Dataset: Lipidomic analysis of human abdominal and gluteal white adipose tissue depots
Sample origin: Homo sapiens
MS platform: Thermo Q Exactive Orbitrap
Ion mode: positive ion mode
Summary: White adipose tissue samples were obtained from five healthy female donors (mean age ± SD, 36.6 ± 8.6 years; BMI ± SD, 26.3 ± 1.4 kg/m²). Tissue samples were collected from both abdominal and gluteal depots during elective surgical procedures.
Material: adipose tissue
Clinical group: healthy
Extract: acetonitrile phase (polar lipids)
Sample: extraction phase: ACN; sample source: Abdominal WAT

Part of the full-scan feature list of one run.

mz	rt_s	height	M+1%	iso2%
321.886	22	1.9e4	-	-
509.816	22	1.7e4	-	-
618.832	22	1.7e4	-	-
446.349	25	2.6e4	-	-
442.126	25	2.2e4	-	-
292.864	25	2.0e4	-	-
360.238	25	2.0e4	-	-
430.794	25	1.9e4	-	-
452.235	27	2.1e4	-	-
421.291	27	2.0e4	-	-
373.276	27	1.8e4	-	-
437.816	30	2.1e4	-	-
402.903	35	2.2e4	-	-
252.124	35	1.8e4	-	-
358.296	38	2.1e4	-	-
536.893	40	2.4e4	-	-
453.399	40	1.9e4	-	-
314.233	46	3.9e5	-	-
527.370	46	3.5e5	-	-
645.421	46	3.2e5	-	-
258.207	46	3.0e5	-	-
286.202	46	2.6e5	-	-
294.939	46	2.1e5	-	-
430.915	48	5.3e5	80	-
282.168	48	5.1e5	-	-
269.194	48	5.0e5	-	-
274.134	48	2.9e5	-	-
498.902	48	2.9e5	-	-
469.314	48	2.3e5	-	-
513.340	48	1.7e5	-	-
260.186	51	5.2e5	-	-
358.259	51	4.0e5	-	-
296.186	51	2.8e5	-	-
313.163	51	2.0e5	-	-
267.157	54	3.4e5	-	-
261.222	54	2.9e5	-	-
315.178	54	2.4e5	-	-
271.152	54	2.2e5	-	-
310.223	54	9.6e4	-	-
328.285	56	5.9e5	-	-
838.544	56	3.2e5	-	-
724.512	56	2.4e5	-	-
260.222	59	4.5e5	-	-
338.269	59	4.1e5	-	-
996.601	59	3.7e5	61	22
478.354	59	3.7e5	-	-
768.538	59	3.1e5	48	-
344.221	59	2.7e5	-	-
283.191	59	2.3e5	-	-
513.810	59	2.0e5	-	-
281.175	59	1.7e5	-	-
293.174	59	1.6e5	-	-
570.826	59	1.2e5	-	-
351.215	59	1.2e5	-	-
280.186	59	1.1e5	-	-
313.201	59	7.3e4	-	-
253.180	62	4.7e5	-	-
294.861	62	3.7e5	-	-
273.185	62	3.3e5	-	-
491.797	62	2.9e5	-	-
456.794	62	2.5e5	69	-
299.221	62	2.3e5	-	-
298.238	62	2.0e5	-	-
316.249	62	1.9e5	-	-
362.253	62	1.9e5	-	-
328.248	62	1.8e5	-	-
868.554	62	1.6e5	-	-
297.206	62	1.4e5	-	-
265.180	62	1.4e5	-	-
451.231	62	1.4e5	-	-
344.244	62	1.0e5	-	-
295.189	62	1.0e5	-	-
321.205	62	9.8e4	-	-
304.896	62	8.7e4	-	-
520.333	62	7.3e4	-	-
255.196	64	5.9e5	-	-
395.291	64	5.0e5	-	-
277.144	64	4.9e5	-	-
277.178	64	4.9e5	-	-
300.254	64	4.6e5	-	-
463.802	64	4.1e5	60	-
301.165	64	3.4e5	-	-
286.238	64	3.2e5	-	-
505.354	64	3.2e5	46	-
281.211	64	3.1e5	-	-
483.341	64	2.9e5	79	-
266.174	64	2.6e5	-	-
313.238	64	2.3e5	-	-
453.346	64	2.1e5	-	-
255.159	64	2.0e5	-	-
341.196	64	2.0e5	-	-
520.818	64	2.0e5	61	-
293.211	64	1.9e5	-	-
253.217	64	1.5e5	-	-
342.264	64	1.5e5	-	-
332.872	64	1.5e5	96	-
271.190	64	1.5e5	69	-
412.768	64	1.3e5	-	-
302.233	64	1.3e5	-	-
323.222	64	1.3e5	-	-
307.189	64	1.3e5	-	-
279.195	64	1.2e5	-	-
353.231	64	1.1e5	-	-
300.217	64	1.0e5	-	-
372.275	64	9.8e4	-	-
335.220	64	9.6e4	-	-
346.259	64	9.4e4	-	-
302.269	64	9.4e4	-	-
400.307	64	9.0e4	-	-
365.231	64	8.1e4	-	-
327.217	64	7.2e4	-	-
362.291	64	6.8e4	-	-
816.569	67	5.3e5	44	-
439.315	67	5.1e5	52	-
461.327	67	4.9e5	51	-
288.290	67	4.6e5	-	-
417.301	67	4.4e5	39	-
318.281	67	3.4e5	-	-
311.185	67	3.2e5	-	-
311.222	67	2.9e5	-	-
330.264	67	2.6e5	-	-
860.595	67	2.5e5	-	-
356.280	67	2.4e5	-	-
414.285	67	2.4e5	-	-
375.768	67	2.0e5	-	-
285.206	67	1.9e5	-	-
269.175	67	1.6e5	-	-
316.285	67	1.5e5	-	-
598.444	67	1.5e5	-	-
268.199	67	1.3e5	-	-
414.322	67	1.2e5	-	-
386.291	67	1.1e5	-	-
257.520	67	1.1e5	-	-
356.244	67	7.7e4	-	-
416.758	67	7.3e4	-	-
290.189	67	7.0e4	-	-
406.787	70	3.2e5	-	-
251.201	70	3.2e5	-	-
295.197	70	2.0e5	-	-
291.194	70	1.8e5	-	-
674.505	70	1.8e5	-	-
326.233	70	1.0e5	-	-
346.881	70	9.6e4	-	-
275.201	70	9.3e4	-	-
267.918	70	5.8e4	-	-
314.269	73	4.4e5	26	-
361.235	73	2.3e5	-	-
384.312	73	2.3e5	-	-
263.201	73	1.9e5	-	-
325.238	73	1.1e5	-	-
368.823	73	8.3e4	-	-
321.243	75	4.7e5	-	-
295.227	75	4.0e5	-	-
254.248	75	3.1e5	-	-
344.280	75	2.2e5	-	-
542.395	75	2.1e5	-	-
278.894	75	2.1e5	-	-
303.232	75	1.8e5	-	-
258.280	75	1.4e5	-	-
376.270	75	1.3e5	-	-
414.868	75	1.3e5	-	-
498.399	75	8.9e4	-	-
307.857	75	8.6e4	-	-
542.428	75	8.1e4	-	-
280.891	75	7.4e4	-	-
379.857	75	6.7e4	-	-
343.296	78	5.0e5	-	-
286.311	78	3.7e5	-	-
324.275	78	3.4e5	-	-
288.254	78	2.6e5	-	-
387.359	78	1.5e5	-	-
341.269	78	1.4e5	-	-
370.332	78	1.2e5	-	-
418.881	78	1.1e5	-	-
285.185	78	8.7e4	-	-
287.241	78	5.9e4	-	-
297.243	81	5.0e5	18	-
283.227	81	3.7e5	17	-
325.201	81	2.8e5	-	-
305.210	81	1.6e5	-	-
341.232	81	1.5e5	-	-
253.180	84	4.8e5	-	-
376.307	84	3.5e5	21	-
391.210	84	2.4e5	-	-
332.280	84	2.0e5	-	-
386.255	84	1.1e5	-	-
404.338	84	8.2e4	-	-
385.316	84	7.7e4	-	-
352.322	84	6.8e4	-	-
289.217	84	6.4e4	-	-
285.243	84	5.8e4	-	-
500.309	84	4.9e4	-	-
368.280	84	4.6e4	-	-
360.311	86	2.4e5	-	-
370.296	86	1.9e5	-	-
337.236	86	1.9e5	-	-
309.206	86	1.7e5	-	-
358.296	86	1.5e5	-	-
453.326	86	1.3e5	-	-
470.350	86	1.0e5	-	-
287.201	86	8.7e4	-	-
278.248	86	8.0e4	-	-
350.893	89	1.4e5	-	-
309.243	89	9.4e4	-	-
336.254	89	7.1e4	-	-
486.869	89	6.7e4	-	-
282.906	89	5.8e4	-	-
424.838	89	3.5e4	-	-
315.136	92	5.6e5	-	-
362.866	92	1.7e5	26	-
339.217	92	1.1e5	-	-
290.285	92	7.7e4	-	-
344.316	92	6.1e4	-	-
396.368	92	3.8e4	-	-
437.375	94	2.3e5	-	-
459.357	94	1.4e5	-	-
351.253	94	1.3e5	-	-
337.201	94	8.4e4	-	-
286.275	94	7.3e4	-	-
400.343	94	5.6e4	-	-
629.422	94	4.6e4	-	-
311.185	94	4.2e4	-	-
428.338	94	3.2e4	-	-
293.175	97	4.1e5	-	-
265.217	97	3.0e5	-	-
312.254	97	1.7e5	-	-
353.269	97	1.6e5	-	-
384.348	97	1.5e5	-	-
319.225	97	1.3e5	-	-
294.243	97	1.2e5	-	-
280.236	97	4.8e4	-	-
435.871	97	3.7e4	-	-
368.317	97	3.7e4	-	-
412.343	97	3.7e4	-	-
302.306	100	5.4e5	-	-
676.236	100	1.8e5	38	-
614.183	100	1.1e5	-	-
648.387	100	8.0e4	-	-
653.342	100	6.6e4	-	-
442.126	100	5.1e4	-	-
493.123	100	4.6e4	-	-
277.129	100	4.2e4	-	-
261.222	100	4.2e4	-	-
597.397	100	4.0e4	-	-
254.139	100	3.4e4	-	-
328.257	100	3.3e4	-	-
446.349	100	3.1e4	-	-
704.517	102	1.1e5	-	-
298.275	102	9.2e4	-	-
477.097	102	9.1e4	-	-
311.869	102	7.3e4	-	-
291.232	102	6.6e4	-	-
499.080	102	5.7e4	-	-
360.275	102	3.9e4	-	-
269.248	105	2.9e5	-	-
311.259	105	1.5e5	-	-
277.238	105	1.2e5	-	-
660.491	105	1.0e5	-	-
326.233	105	6.3e4	-	-
333.241	105	5.5e4	-	-
275.259	105	3.5e4	-	-
362.254	105	3.1e4	-	-
289.926	105	2.9e4	-	-
616.465	108	1.2e5	-	-
284.909	108	3.9e4	-	-
312.231	110	4.8e5	-	-
336.312	110	2.9e5	-	-
280.264	110	2.8e5	-	-
320.257	110	2.5e5	-	-
416.269	110	1.7e5	-	-
319.285	110	1.2e5	-	-
572.438	110	1.2e5	-	-
491.376	110	8.8e4	-	-
263.238	110	5.4e4	-	-
554.856	110	4.1e4	-	-
420.385	113	5.9e5	-	-
296.259	113	5.0e5	-	-
468.391	113	5.0e5	28	-
372.312	113	4.4e5	28	-
512.417	113	3.9e5	28	-
424.364	113	3.6e5	-	-
548.348	113	3.5e5	-	-
504.322	113	2.9e5	-	-
460.295	113	2.8e5	-	-
318.241	113	2.8e5	-	-
592.374	113	2.8e5	-	-
415.390	113	2.5e5	-	-
294.879	113	1.7e5	-	-
484.386	113	1.7e5	-	-
453.347	113	1.6e5	-	-
528.412	113	1.5e5	-	-
262.888	113	1.4e5	-	-
305.913	113	1.3e5	-	-
314.342	113	1.3e5	-	-
341.317	113	1.2e5	-	-
532.386	113	1.1e5	-	-
309.284	113	8.2e4	-	-
374.328	113	6.9e4	-	-
518.325	113	6.9e4	-	-
369.301	113	6.8e4	-	-
861.599	113	4.8e4	-	-
774.549	113	4.3e4	-	-
385.813	113	4.1e4	-	-
335.257	113	3.8e4	-	-
371.327	116	3.5e5	-	-
318.301	116	2.2e5	-	-
281.174	116	2.0e5	-	-
255.233	116	2.0e5	-	-
259.191	116	1.5e5	-	-
488.360	116	1.3e5	-	-
337.274	116	6.0e4	-	-
652.413	116	3.5e4	-	-
273.186	118	3.1e5	-	-
370.296	118	2.4e5	-	-
440.360	118	1.5e5	-	-
444.333	118	1.1e5	-	-
366.301	118	6.3e4	-	-
398.328	121	3.6e5	25	-
396.333	121	1.3e5	-	-
400.306	121	6.0e4	-	-
277.217	124	2.1e5	-	-
352.307	124	1.5e5	-	-
335.280	124	9.5e4	-	-
340.285	124	6.2e4	-	-
296.231	124	5.2e4	-	-
305.247	124	4.8e4	-	-
369.126	126	3.3e5	-	-
414.184	126	2.2e5	-	-
370.332	126	1.6e5	-	-
468.310	126	1.3e5	-	-
316.322	126	1.2e5	-	-
392.314	126	7.8e4	-	-
674.506	126	6.1e4	-	-
456.142	126	4.0e4	-	-
332.332	129	6.0e5	27	-
308.280	129	4.3e5	-	-
305.269	129	4.2e5	18	-
722.507	129	3.1e5	46	-
322.296	129	2.3e5	-	-
396.276	129	1.5e5	-	-
630.480	129	7.4e4	-	-
491.113	129	6.8e4	-	-
489.399	129	5.5e4	-	-
372.167	129	4.6e4	-	-
513.096	129	4.3e4	-	-
507.139	129	4.1e4	-	-
314.306	129	3.9e4	-	-
806.481	132	1.7e5	-	-
288.254	132	1.6e5	-	-
586.453	132	9.6e4	-	-
997.606	132	4.8e4	-	-
356.233	132	4.5e4	-	-
783.407	134	4.1e5	50	-
494.326	134	3.2e5	27	-
595.422	134	1.3e5	-	-
542.427	134	9.6e4	-	-
460.365	134	3.3e4	-	-
852.570	137	2.1e5	-	-
498.401	137	1.1e5	-	-
292.285	137	8.5e4	-	-
526.294	137	7.8e4	-	-
864.627	137	6.0e4	-	-
280.264	137	5.3e4	-	-
267.160	137	4.4e4	-	-
356.910	140	1.7e5	-	-
329.160	140	1.7e5	-	-
441.332	140	1.4e5	57	-
419.317	140	1.4e5	-	-
820.602	140	1.3e5	48	-
386.327	140	1.1e5	-	-
454.375	140	1.0e5	-	-
363.251	140	8.4e4	-	-
558.906	140	7.2e4	-	-
510.391	140	4.4e4	-	-
505.856	140	4.2e4	-	-
762.455	142	5.0e5	46	-
258.243	142	4.1e5	-	-
767.412	142	3.6e5	45	-
808.543	142	3.3e5	51	-
572.336	142	2.2e5	-	-
790.487	142	1.8e5	43	-
507.370	142	1.5e5	-	-
646.455	142	3.8e4	-	-
442.126	142	3.5e4	-	-
618.350	142	3.5e4	-	-
764.517	145	4.3e5	40	-
776.575	145	3.0e5	46	-
287.222	145	2.4e5	-	-
728.450	145	2.4e5	-	-
332.280	145	1.6e5	-	-
372.348	145	1.4e5	-	-
410.349	145	1.2e5	-	-
325.274	145	8.6e4	-	-
602.429	145	6.9e4	-	-
281.296	148	5.7e5	-	-
732.549	148	5.1e5	42	-
424.364	148	4.3e5	-	-
282.280	148	3.1e5	-	-
301.294	148	1.4e5	-	-
463.846	148	6.6e4	-	-
